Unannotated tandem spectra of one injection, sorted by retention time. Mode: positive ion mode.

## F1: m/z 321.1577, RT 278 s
strong (>30%): 203.059 221.070
medium (5-30%): 84.960 146.996 176.933 194.943 229.264 236.991 321.158
weak (<5%): 58.042 108.067 113.923 201.214 276.060

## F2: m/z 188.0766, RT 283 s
strong (>30%): 86.993 105.004 128.019 147.050
medium (5-30%): 68.983 86.956 97.969 100.025 110.009 113.964 120.976 129.040 141.958 146.030 165.061
weak (<5%): 53.019 59.065 72.938 86.965 124.915 131.974 176.999

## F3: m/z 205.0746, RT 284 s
strong (>30%): 84.960
medium (5-30%): 74.953 90.948 102.971 118.943 136.953 163.028 187.081
weak (<5%): 145.017 186.965

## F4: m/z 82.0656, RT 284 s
strong (>30%): 53.003
medium (5-30%): 53.998 67.990 78.009 80.058 82.066
weak (<5%): 53.951 58.963 73.979

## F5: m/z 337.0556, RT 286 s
strong (>30%): 234.952
medium (5-30%): 116.963 173.026 191.036 201.021 217.853 219.032 219.054 236.878 252.962 254.888 262.893 273.114 291.126 295.008
weak (<5%): 158.957 210.128

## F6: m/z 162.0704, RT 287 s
strong (>30%): 84.960
medium (5-30%): 97.008 102.971 114.957 115.964 116.972 117.980 120.024 125.986 143.997 144.138
weak (<5%): 132.967

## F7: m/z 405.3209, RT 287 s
strong (>30%): 151.024 169.035 405.322
weak (<5%): 171.014 387.309

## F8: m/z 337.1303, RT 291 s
strong (>30%): 219.031 234.952
medium (5-30%): 144.959 173.026 183.010 191.036 201.022 219.054 236.878 252.873 252.962 254.889 273.114 291.125 295.009
weak (<5%): 145.077 162.969 172.149 202.221 207.893 235.870 283.815

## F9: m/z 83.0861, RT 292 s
strong (>30%): 55.055
medium (5-30%): 83.086

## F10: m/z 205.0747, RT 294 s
strong (>30%): 84.960 118.943 136.953
medium (5-30%): 74.953 90.948 102.971 163.028 187.082
weak (<5%): 105.004 145.017 186.936 186.965

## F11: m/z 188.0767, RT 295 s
strong (>30%): 86.993 105.004 128.019 147.050
medium (5-30%): 68.983 97.969 110.009 113.964 117.952 119.976 120.975 123.014 131.974 146.030 165.061 170.066
weak (<5%): 85.945 94.090 128.961

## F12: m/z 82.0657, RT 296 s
strong (>30%): 53.003
medium (5-30%): 53.998 67.990 71.029 76.032 80.058 82.066
weak (<5%): 52.019 54.011

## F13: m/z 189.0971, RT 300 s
strong (>30%): 86.993 105.004 147.050
medium (5-30%): 68.983 121.973 123.014 129.020 165.061
weak (<5%): 87.994 118.949 129.040 148.051

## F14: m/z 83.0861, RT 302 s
strong (>30%): 55.055
medium (5-30%): 83.086

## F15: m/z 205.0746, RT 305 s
strong (>30%): 84.960 118.943 136.953
medium (5-30%): 74.953 90.948 102.971 105.004 131.019 163.028 186.965 187.081
weak (<5%): 86.993 145.017 163.940 186.936

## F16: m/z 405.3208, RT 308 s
strong (>30%): 151.024 169.035 405.321
weak (<5%): 387.310

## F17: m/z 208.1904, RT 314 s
strong (>30%): 184.969
medium (5-30%): 65.061 67.049 84.960 87.994 88.896 116.854 125.986 143.107 161.961 166.967 174.985 184.978

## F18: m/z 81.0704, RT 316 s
strong (>30%): 79.055 81.070
medium (5-30%): 53.039
weak (<5%): 53.003 56.966

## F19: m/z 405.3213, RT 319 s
strong (>30%): 151.024 169.035 405.321
weak (<5%): 135.029

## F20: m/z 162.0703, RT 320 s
strong (>30%): 84.960
medium (5-30%): 102.971 114.956 115.964 116.972 117.980 120.024 125.986 143.997 144.138
weak (<5%): 97.008 132.967

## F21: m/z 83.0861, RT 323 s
strong (>30%): 55.055
medium (5-30%): 83.086
weak (<5%): 53.039

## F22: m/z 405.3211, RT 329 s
strong (>30%): 151.024 169.035 405.322
weak (<5%): 135.029 171.014 387.311

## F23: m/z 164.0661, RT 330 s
strong (>30%): 122.020
medium (5-30%): 55.935 84.960 90.948 104.009 105.935 116.952 117.960 118.968 119.975 134.962 135.945
weak (<5%): 74.953 100.957 101.964 118.943 123.946

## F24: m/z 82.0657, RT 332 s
strong (>30%): 53.003
medium (5-30%): 53.998 62.025 62.926 67.990 71.030 82.066

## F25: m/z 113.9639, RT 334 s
strong (>30%): 72.938 73.047 91.058
medium (5-30%): 90.948 113.964
weak (<5%): 72.081 79.055 96.081

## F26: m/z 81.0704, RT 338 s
strong (>30%): 79.055 81.070
medium (5-30%): 53.039 56.965 71.898

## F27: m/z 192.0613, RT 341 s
strong (>30%): 99.004 110.009 128.019 150.014 169.035
medium (5-30%): 80.993 82.014 100.025 122.019 123.964 126.999 132.004 146.030 151.024 160.050 168.925 186.936
weak (<5%): 68.983 72.045 78.058 96.996 170.034

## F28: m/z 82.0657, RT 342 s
strong (>30%): 53.003 62.024 71.030
medium (5-30%): 53.998 67.990 82.066
weak (<5%): 80.035

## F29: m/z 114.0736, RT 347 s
strong (>30%): 72.938 73.047 91.058
medium (5-30%): 71.030 90.948 91.001
weak (<5%): 62.024 79.055 96.081

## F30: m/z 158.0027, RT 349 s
strong (>30%): 106.992 125.003
medium (5-30%): 78.998 97.008 111.969
weak (<5%): 56.965 116.976 158.003

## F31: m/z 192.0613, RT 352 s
strong (>30%): 99.004 128.019 150.014
medium (5-30%): 80.993 82.014 100.025 110.009 123.965 126.998 132.004 133.065 146.030 151.024 169.035
weak (<5%): 86.993 96.996 122.020 151.035 186.936

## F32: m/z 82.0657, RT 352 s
strong (>30%): 62.025 71.030
medium (5-30%): 53.003 53.998 82.066

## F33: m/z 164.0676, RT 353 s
strong (>30%): 100.025 122.019
medium (5-30%): 82.014 104.009 118.035
weak (<5%): 123.041

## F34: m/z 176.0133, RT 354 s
strong (>30%): 106.992 125.003 158.003
medium (5-30%): 78.998 97.008 148.019 176.013
weak (<5%): 166.029

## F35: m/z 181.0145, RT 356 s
strong (>30%): 111.969 139.963
medium (5-30%): 70.942 95.974 116.972 129.979 139.988 157.974 164.074
weak (<5%): 54.947 98.962 146.063

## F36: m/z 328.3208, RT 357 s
strong (>30%): 263.905
medium (5-30%): 56.891 83.906 95.017 165.956 180.172 196.812 221.085 222.010 245.895 281.916 286.920
weak (<5%): 74.918 93.031

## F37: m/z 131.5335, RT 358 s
strong (>30%): 88.005 122.019
medium (5-30%): 79.000 80.993 83.997 93.037 97.010 99.004 115.964
weak (<5%): 79.019 107.951

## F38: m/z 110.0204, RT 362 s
strong (>30%): 77.999 87.005

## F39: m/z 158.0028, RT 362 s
strong (>30%): 106.992 125.003
medium (5-30%): 78.998 97.008
weak (<5%): 158.003

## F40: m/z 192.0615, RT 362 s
strong (>30%): 110.009 128.019
medium (5-30%): 82.014 99.004 100.025 123.965 146.030 150.014 151.024 168.940 169.035
weak (<5%): 86.993 96.996 113.964 126.998 132.004 151.035

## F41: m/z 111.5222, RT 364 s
strong (>30%): 88.005 89.003
medium (5-30%): 79.000 79.997 97.010 98.008

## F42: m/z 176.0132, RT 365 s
strong (>30%): 106.992 125.003 158.003
medium (5-30%): 78.998 97.008 148.018 176.014
weak (<5%): 116.976

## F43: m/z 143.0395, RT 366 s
strong (>30%): 120.024
medium (5-30%): 57.022 78.997 88.080 94.954 97.008 97.055 102.013

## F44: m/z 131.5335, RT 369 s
strong (>30%): 88.005 122.020
medium (5-30%): 78.999 79.018 80.993 97.010 99.004 107.951 115.964
weak (<5%): 62.935 70.065 75.027 91.058 111.920

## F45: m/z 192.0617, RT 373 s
strong (>30%): 128.020
medium (5-30%): 82.014 100.025 110.009 123.965 146.030 151.024 151.036 168.940 169.035
weak (<5%): 68.983 86.993

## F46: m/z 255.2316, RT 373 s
strong (>30%): 213.923
medium (5-30%): 55.935 169.933 183.912 195.913 201.923 231.933 236.939 255.231
weak (<5%): 81.070 95.086 203.938

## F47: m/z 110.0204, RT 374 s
strong (>30%): 77.999 87.005
weak (<5%): 72.938

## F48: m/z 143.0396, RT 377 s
strong (>30%): 120.024
medium (5-30%): 97.008 102.013
weak (<5%): 115.080

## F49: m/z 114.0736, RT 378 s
strong (>30%): 73.047 91.058
medium (5-30%): 72.938
weak (<5%): 71.030 91.001 114.074

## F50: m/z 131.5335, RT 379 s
strong (>30%): 88.005 122.020
medium (5-30%): 79.000 79.018 80.993 97.010 99.004 115.964
weak (<5%): 57.065 75.027 91.057 104.009 105.942 116.972 123.855

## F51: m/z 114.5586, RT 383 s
strong (>30%): 73.047 91.058
medium (5-30%): 71.030 74.047 92.057 92.061
weak (<5%): 67.030 69.071 74.051

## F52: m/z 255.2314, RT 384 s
strong (>30%): 213.922
medium (5-30%): 81.070 169.933 183.912 195.912 231.933 236.939 255.232
weak (<5%): 55.935 95.086 97.102 109.101 135.117 185.928 201.922 203.938

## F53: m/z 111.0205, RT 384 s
strong (>30%): 88.005
medium (5-30%): 79.000 97.010

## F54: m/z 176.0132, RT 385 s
strong (>30%): 106.992 125.003 158.003
medium (5-30%): 78.997 97.008 148.018 176.013
weak (<5%): 116.976 130.008 166.029

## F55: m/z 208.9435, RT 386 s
strong (>30%): 72.045 84.960 173.074 185.928 192.069 203.938 208.944
medium (5-30%): 85.964 96.996 120.048 125.987 138.058 143.997 145.009 164.074 167.917 181.100 184.969 185.969 191.085 191.142
weak (<5%): 57.070

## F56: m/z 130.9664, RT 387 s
strong (>30%): 88.005 89.940
medium (5-30%): 56.965 71.930 72.938 75.026 78.999 85.007 87.016 93.037 97.010 107.951 115.964 125.961 126.972 130.967
weak (<5%): 67.077

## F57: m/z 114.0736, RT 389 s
strong (>30%): 73.047 91.058
medium (5-30%): 72.938
weak (<5%): 71.030 91.001

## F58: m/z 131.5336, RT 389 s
strong (>30%): 88.005 122.020
medium (5-30%): 79.000 89.940 97.010 99.004 115.964
weak (<5%): 71.930 91.058 93.037 100.014 116.972

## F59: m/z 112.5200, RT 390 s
strong (>30%): 89.002
medium (5-30%): 79.997 90.001 98.008
weak (<5%): 80.996 99.006

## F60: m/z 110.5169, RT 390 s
strong (>30%): 88.005 89.002
medium (5-30%): 79.000 79.997 97.010
weak (<5%): 98.008

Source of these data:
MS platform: Q Exactive
Run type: blank
Method: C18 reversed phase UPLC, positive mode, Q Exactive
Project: Massive Cotton pos gutcontent faeces
